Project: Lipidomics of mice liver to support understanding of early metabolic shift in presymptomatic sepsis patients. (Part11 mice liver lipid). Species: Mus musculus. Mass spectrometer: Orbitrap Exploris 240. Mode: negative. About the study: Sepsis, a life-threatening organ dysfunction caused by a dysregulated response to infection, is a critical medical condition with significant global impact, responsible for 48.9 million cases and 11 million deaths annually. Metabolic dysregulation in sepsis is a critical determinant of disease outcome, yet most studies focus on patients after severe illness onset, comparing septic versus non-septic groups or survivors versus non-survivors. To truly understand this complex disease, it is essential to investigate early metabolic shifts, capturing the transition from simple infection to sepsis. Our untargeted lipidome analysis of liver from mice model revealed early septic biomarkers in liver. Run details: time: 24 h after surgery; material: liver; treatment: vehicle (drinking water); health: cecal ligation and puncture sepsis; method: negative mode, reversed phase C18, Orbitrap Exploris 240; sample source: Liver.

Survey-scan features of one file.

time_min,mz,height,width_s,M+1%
14.21,203.074,1.2e5,4,-
14.21,985.636,1.1e5,5,62
14.21,1125.623,1.1e5,5,65
14.21,201.071,1.0e5,4,-
14.21,1193.610,8.6e4,5,-
14.21,943.652,8.0e4,5,-
14.21,277.184,7.6e4,11,-
14.21,911.654,7.4e4,3,-
14.22,995.665,4.2e5,5,55
14.22,1063.652,2.2e5,5,49
14.22,989.647,1.7e5,4,60
14.22,876.680,1.4e5,5,44
14.22,1057.636,1.3e5,5,51
14.22,1447.204,1.2e5,3,88
14.22,1131.641,1.2e5,5,52
14.22,1434.319,1.2e5,3,-
14.22,1012.651,8.4e4,4,-
14.22,1053.625,8.4e4,5,-
14.22,1266.230,7.4e4,9,-
14.25,757.505,4.3e5,3,40
14.25,685.543,3.8e5,4,41
14.25,753.531,1.8e5,3,-
14.25,756.372,1.5e5,4,36
14.25,684.547,9.9e4,3,-
14.25,1252.215,7.7e4,12,49
14.26,766.400,1.5e5,3,46
14.26,494.244,1.2e5,13,-
14.26,1361.209,9.5e4,7,117
14.30,1268.175,1.6e5,3,96
14.30,1267.177,1.2e5,3,-
14.30,1278.210,1.0e5,3,58
14.30,1277.214,7.9e4,4,-
14.34,514.893,2.6e5,91,-
14.34,346.018,2.1e5,13,-
14.34,644.851,1.3e5,59,-
14.34,259.934,1.1e5,93,-
14.34,265.951,8.9e4,9,-
14.34,598.854,8.1e4,54,-
14.35,781.508,4.8e5,5,47
14.35,728.539,2.8e5,4,42
14.35,647.615,2.1e5,4,-
14.35,576.863,2.0e5,67,-
14.35,227.495,1.1e5,4,-
14.35,560.886,1.1e5,6,-
14.35,734.829,7.6e4,9,-
14.36,771.478,4.4e5,5,-
14.36,791.537,4.2e5,4,50
14.36,718.616,4.1e5,5,50
14.36,786.631,3.6e5,4,57
14.36,772.482,3.6e5,5,-
14.36,203.074,3.3e5,3,-
14.36,744.582,2.3e5,4,-
14.36,693.545,1.6e5,4,-
14.36,1422.177,1.6e5,7,80
14.36,421.226,1.4e5,8,-
14.36,717.620,1.4e5,3,-
14.36,1222.130,1.3e5,6,-
14.36,252.997,1.3e5,12,-
14.36,1311.187,1.3e5,9,-
14.36,761.656,1.2e5,5,-
14.36,530.867,1.2e5,9,-
14.36,712.837,1.2e5,11,-
14.36,698.631,1.1e5,3,-
14.36,750.578,1.1e5,5,-
14.36,1348.154,1.1e5,7,-
14.36,1458.205,1.1e5,5,90
14.36,804.604,1.0e5,5,-
14.36,492.898,9.7e4,6,-
14.36,805.619,9.5e4,6,-
14.36,794.485,9.2e4,4,-
14.36,1097.202,8.9e4,8,-
14.36,566.903,7.7e4,6,-
14.37,1340.239,3.5e5,3,106
14.37,773.477,3.4e5,5,53
14.37,1218.134,3.3e5,9,-
14.37,1304.195,3.2e5,3,83
14.37,1220.133,2.8e5,9,-
14.37,201.071,2.5e5,3,-
14.37,650.868,2.4e5,9,-
14.37,508.876,2.3e5,59,-
14.37,582.880,2.1e5,72,-
14.37,731.630,2.1e5,5,50
14.37,1399.237,1.7e5,7,50
14.37,830.571,1.7e5,3,-
14.37,726.539,1.6e5,3,-
14.37,831.574,1.6e5,4,-
14.37,593.122,1.4e5,5,-
14.37,764.549,1.3e5,4,-
14.37,261.892,1.2e5,5,-
14.37,1398.238,1.2e5,6,-
14.37,1353.188,1.1e5,5,124
14.37,395.908,9.4e4,60,-
14.37,327.921,9.1e4,62,-
14.37,227.492,8.9e4,5,-
14.37,294.885,8.7e4,12,-
14.37,394.891,8.4e4,13,-
14.37,1368.157,8.1e4,14,97
14.37,780.824,7.9e4,7,-
14.37,322.904,7.8e4,10,-
14.37,502.137,7.7e4,11,-
